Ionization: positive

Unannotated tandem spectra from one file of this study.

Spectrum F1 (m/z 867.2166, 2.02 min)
75.0428 32
96.8613 100
162.9757 82
162.9903 57
242.0205 29
300.1831 30
466.1205 28
469.0303 52
506.5456 28
593.5878 32
651.8940 29
651.9909 35
662.5865 34
833.8110 53

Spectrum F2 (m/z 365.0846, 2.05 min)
365.0846 100

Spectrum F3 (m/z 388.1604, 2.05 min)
388.1604 100

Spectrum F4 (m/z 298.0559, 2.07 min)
137.0598 68
146.0812 37
150.0550 13
154.0863 50
163.0389 36
181.0495 36
182.9852 17
205.0972 13
222.0761 13
229.1547 32
277.0918 12
281.0292 19
294.1183 17
298.0558 100

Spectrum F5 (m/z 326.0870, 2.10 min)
137.0600 8
138.0552 30
146.0814 66
163.0391 54
181.0497 58
182.0531 6
277.0921 23
294.1186 15
298.0560 10
299.0741 6
315.0479 8
318.1550 5
322.1500 100
323.1533 14

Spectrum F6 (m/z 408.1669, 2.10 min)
137.0598 100
146.0813 48
154.0863 76
163.0390 53
181.0495 37
182.9853 32
229.1547 47
298.0558 62
307.1686 36
312.1289 28
322.1497 75
326.0867 42
360.1501 38
408.1662 33

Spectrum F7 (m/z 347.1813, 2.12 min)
95.9869 25
96.8614 54
153.1478 45
162.9812 100
245.2358 33
246.2807 26
300.1618 37
302.1273 26

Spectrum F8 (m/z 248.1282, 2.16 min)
248.1282 100

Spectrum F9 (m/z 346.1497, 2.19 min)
346.1497 100

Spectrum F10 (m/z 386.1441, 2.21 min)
386.1441 100

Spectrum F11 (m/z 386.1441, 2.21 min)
70.9833 55
96.8587 100
96.8642 100
343.3974 66

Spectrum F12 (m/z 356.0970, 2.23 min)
50.9883 19
96.8631 100
163.0399 43
164.0422 31
310.3122 23

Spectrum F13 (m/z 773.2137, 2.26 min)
773.2137 100

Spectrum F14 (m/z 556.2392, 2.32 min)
556.2392 100

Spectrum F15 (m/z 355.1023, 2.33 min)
355.1023 100

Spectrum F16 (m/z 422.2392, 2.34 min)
422.2392 100

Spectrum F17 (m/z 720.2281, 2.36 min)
720.2281 100

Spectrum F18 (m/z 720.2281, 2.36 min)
62.0189 6
96.8614 28
153.1441 11
154.0326 100
162.9793 27
182.0280 11
257.0597 8
284.9223 7
300.1817 10
301.9961 7
431.4416 6
469.0259 16
651.8976 14
651.9963 8

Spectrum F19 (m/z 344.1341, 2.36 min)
344.1342 100

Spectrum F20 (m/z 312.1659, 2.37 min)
312.1659 100

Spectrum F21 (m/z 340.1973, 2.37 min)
96.8613 100
101.0395 44
229.9152 54
284.8491 55
340.1985 61

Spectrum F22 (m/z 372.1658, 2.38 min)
372.1658 100

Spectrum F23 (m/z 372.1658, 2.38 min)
67.0502 29
96.8577 54
96.8641 84
135.8954 33
147.0456 84
163.0405 77
164.0436 100
372.1704 87

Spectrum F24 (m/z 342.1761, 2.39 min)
342.1761 100

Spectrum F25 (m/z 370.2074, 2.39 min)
137.0598 22
154.0863 17
163.0390 23
182.9853 12
250.1437 11
322.1497 10
325.1494 9
342.1760 100
343.1794 14
344.1341 47
347.1313 29
355.1024 41
363.1053 11
370.2072 12

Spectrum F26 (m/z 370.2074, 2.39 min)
96.8591 31
138.8289 21
145.0868 48
153.1486 37
162.9823 100
177.0553 34
178.0589 43
239.7386 25
300.1548 37

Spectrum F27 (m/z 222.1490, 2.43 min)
222.1490 100

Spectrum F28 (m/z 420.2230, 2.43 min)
420.2230 100

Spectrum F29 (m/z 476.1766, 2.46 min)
476.1765 100

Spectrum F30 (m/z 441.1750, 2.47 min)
96.8603 3
96.8659 2
108.9441 1
185.0438 2
204.0771 1
274.3176 1
367.1312 1
441.1759 100

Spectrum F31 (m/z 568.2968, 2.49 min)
568.2968 100

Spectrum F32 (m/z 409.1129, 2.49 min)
409.1129 100

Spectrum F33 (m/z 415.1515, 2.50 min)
137.0598 100
154.0863 74
158.9614 37
182.9852 88
265.1548 92
322.1496 42
330.1701 88
348.1807 57
391.1864 64
393.1693 53
398.2022 73
406.2073 72
411.1629 42
415.1512 74

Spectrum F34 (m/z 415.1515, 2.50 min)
56.0754 2
57.9566 2
96.8583 4
96.8650 5
153.1463 3
162.9741 3
162.9883 3
177.8354 3
177.8498 2
268.0645 2
285.0890 8
300.1717 3
397.1439 3
415.1524 100

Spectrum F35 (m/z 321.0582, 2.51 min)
137.0598 16
138.0550 54
141.9587 10
146.0812 100
158.9614 10
163.0390 82
177.0546 9
181.0495 12
277.0918 29
285.1445 9
294.1183 18
299.0743 50
315.0476 25
321.0581 13

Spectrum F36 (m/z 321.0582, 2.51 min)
96.8639 8
101.8561 5
105.9530 6
159.0272 23
185.0214 10
321.0589 100

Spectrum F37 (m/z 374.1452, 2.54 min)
374.1452 100

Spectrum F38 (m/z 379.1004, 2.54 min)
379.1004 100

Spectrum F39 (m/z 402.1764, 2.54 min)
402.1764 100

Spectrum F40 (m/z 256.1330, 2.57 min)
256.1330 100

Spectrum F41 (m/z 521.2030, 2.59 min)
521.2030 100

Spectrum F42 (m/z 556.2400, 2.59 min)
556.2401 100

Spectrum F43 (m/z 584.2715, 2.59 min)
96.8585 40
96.8654 37
103.0555 16
119.0496 18
131.0500 46
137.0604 34
151.0757 16
161.0603 100
163.0759 51
179.0714 18
294.9174 12
341.1398 24
412.7441 15
584.2769 23

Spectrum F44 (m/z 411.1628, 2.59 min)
137.0597 13
153.1273 13
154.0861 10
182.9851 13
227.1274 8
245.1858 21
252.1591 12
256.1328 15
373.1831 11
396.2588 9
406.2070 100
407.2104 20
408.1795 9
411.1623 54

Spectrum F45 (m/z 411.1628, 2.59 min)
96.8608 5
125.9417 1
153.1453 1
162.9769 2
163.0031 1
163.0160 1
177.8502 1
177.9073 1
249.1111 1
300.1750 1
411.1635 100

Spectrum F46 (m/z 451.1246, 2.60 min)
451.1246 100

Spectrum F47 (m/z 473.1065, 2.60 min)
473.1065 100

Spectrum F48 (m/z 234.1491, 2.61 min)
234.1491 100

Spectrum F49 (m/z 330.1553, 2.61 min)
50.5564 55
66.6029 46
96.8613 100
162.3876 50
168.2201 54

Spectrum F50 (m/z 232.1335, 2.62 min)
232.1335 100

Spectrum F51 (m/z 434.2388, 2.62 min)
227.1284 2
232.1339 3
234.1495 100
235.1528 15
339.1083 3
406.2083 13
407.2116 2
411.1636 6
420.1876 3
434.2395 4

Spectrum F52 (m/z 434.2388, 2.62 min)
85.0660 22
96.8641 58
153.1473 34
154.9294 15
162.9782 59
191.1070 20
194.0247 15
209.1183 41
227.1273 100
272.1556 22
300.1559 24
300.1862 18
370.3577 18
434.2424 95

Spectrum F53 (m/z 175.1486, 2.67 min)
175.1486 100

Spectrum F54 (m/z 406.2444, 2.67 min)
406.2444 100

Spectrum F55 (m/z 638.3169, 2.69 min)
191.1434 13
207.1384 10
209.1541 65
227.1646 17
234.1493 38
406.2444 75
407.2477 17
411.1998 33
434.2758 33
451.1244 17
558.2559 100
559.2590 29
563.2111 36
638.3181 11

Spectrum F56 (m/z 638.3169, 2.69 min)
62.0175 23
69.0349 20
91.0550 20
96.8590 30
96.8646 32
137.0609 64
153.1416 22
162.9733 41
162.9878 43
300.1623 24
301.9957 23
326.2151 24
469.0107 33
638.3199 100

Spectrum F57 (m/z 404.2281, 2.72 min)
404.2281 100

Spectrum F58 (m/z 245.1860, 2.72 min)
245.1860 100

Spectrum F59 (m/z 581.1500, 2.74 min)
581.1500 100

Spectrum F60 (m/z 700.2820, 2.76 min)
700.2820 100

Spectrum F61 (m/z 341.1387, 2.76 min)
341.1387 100

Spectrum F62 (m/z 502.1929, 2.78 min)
96.8596 83
96.8664 29
108.1462 13
115.0396 23
159.0022 19
163.0395 18
182.1886 13
295.0824 100
502.1922 32

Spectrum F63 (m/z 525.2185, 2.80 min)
525.2185 100

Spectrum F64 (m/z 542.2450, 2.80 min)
525.2185 96
542.2451 100

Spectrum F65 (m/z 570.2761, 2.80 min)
146.0814 3
322.1499 4
406.2440 2
447.0930 2
449.1086 100
450.1117 23
451.1138 5
471.0904 2
474.1610 3
525.2184 2
542.2449 3
547.2003 11
548.2037 3

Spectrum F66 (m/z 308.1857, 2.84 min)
308.1857 100

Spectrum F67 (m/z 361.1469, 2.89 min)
96.8628 5
147.0439 1
147.8655 1
215.0536 2
301.1280 3
361.1490 100

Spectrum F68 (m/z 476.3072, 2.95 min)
137.0598 25
182.9853 39
209.1537 42
210.0762 20
284.1646 100
285.1680 21
359.1701 26
389.2172 89
409.1834 24
411.1992 61
434.2759 26
449.1082 85
450.1113 20
476.3069 56

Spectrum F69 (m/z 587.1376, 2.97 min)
587.1376 100

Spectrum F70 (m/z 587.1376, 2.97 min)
50.0790 26
96.8589 25
96.8644 34
109.0682 18
153.1442 37
158.0547 21
162.9828 100
163.0028 22
163.0157 20
245.2473 26
300.1811 22
469.0234 37
570.1254 21
587.1417 38

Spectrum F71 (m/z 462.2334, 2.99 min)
434.2024 100
443.2978 9
462.2334 40

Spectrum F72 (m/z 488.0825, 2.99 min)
488.0826 100

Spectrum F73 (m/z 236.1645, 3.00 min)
236.1645 100

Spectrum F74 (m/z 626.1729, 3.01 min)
626.1729 100

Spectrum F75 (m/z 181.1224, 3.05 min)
181.1224 100

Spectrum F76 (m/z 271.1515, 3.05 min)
62.0157 2
96.8586 8
96.8654 5
104.8628 2
115.9479 2
153.1458 3
162.9583 2
162.9796 9
163.0096 2
271.1523 100

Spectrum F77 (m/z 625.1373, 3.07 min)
181.1224 3
433.1136 100
434.1166 23
435.1188 4
455.0950 3
479.0823 4
566.2448 8
567.2482 2
571.2000 6
611.1608 2

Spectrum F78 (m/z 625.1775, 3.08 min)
146.0813 4
301.0344 5
433.1135 100
434.1167 22
435.1190 4
479.0826 76
480.0858 18
481.0878 4
494.0931 8
566.2448 27
567.2482 7
571.2001 6
594.2759 5
611.1611 3

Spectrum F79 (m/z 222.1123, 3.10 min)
137.0594 31
141.9583 13
146.0806 10
154.0859 20
158.9610 13
167.0123 14
171.1488 15
172.1327 16
181.1218 13
182.0808 11
182.9847 32
194.1168 11
207.1375 23
222.1119 100

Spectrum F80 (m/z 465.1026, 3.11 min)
465.1026 100

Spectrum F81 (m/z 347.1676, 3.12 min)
96.8593 2
96.8644 2
282.2323 2
347.1681 100

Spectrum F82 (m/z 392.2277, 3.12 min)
96.8612 100
104.8996 14
149.0233 24
306.1945 11

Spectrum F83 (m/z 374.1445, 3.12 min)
374.1445 100

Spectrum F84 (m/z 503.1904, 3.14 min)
503.1904 100

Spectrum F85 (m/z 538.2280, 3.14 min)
503.1904 10
538.2280 100

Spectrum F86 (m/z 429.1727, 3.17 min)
137.0595 24
146.0810 68
191.1429 19
227.1275 21
277.0909 18
287.0534 43
294.1182 18
299.0730 17
343.0795 39
389.2166 63
406.2440 25
411.1987 18
424.2173 73
429.1729 100

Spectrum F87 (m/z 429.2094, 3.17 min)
50.0793 2
57.9097 2
57.9572 2
96.8626 6
153.1442 3
162.9734 5
162.9880 3
267.1548 1
272.1200 2
279.7396 2
300.1613 2
411.1989 4
429.2106 100

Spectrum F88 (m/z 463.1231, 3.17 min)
463.1231 100

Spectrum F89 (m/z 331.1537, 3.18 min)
331.1537 100

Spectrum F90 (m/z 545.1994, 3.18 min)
545.1993 100

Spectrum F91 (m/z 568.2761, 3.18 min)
331.1537 5
449.1082 34
450.1116 8
463.1237 100
464.1271 24
465.1026 8
465.1304 4
485.1058 3
540.2443 56
541.2475 16
542.2498 4
545.1995 10
546.2028 3
568.2761 3
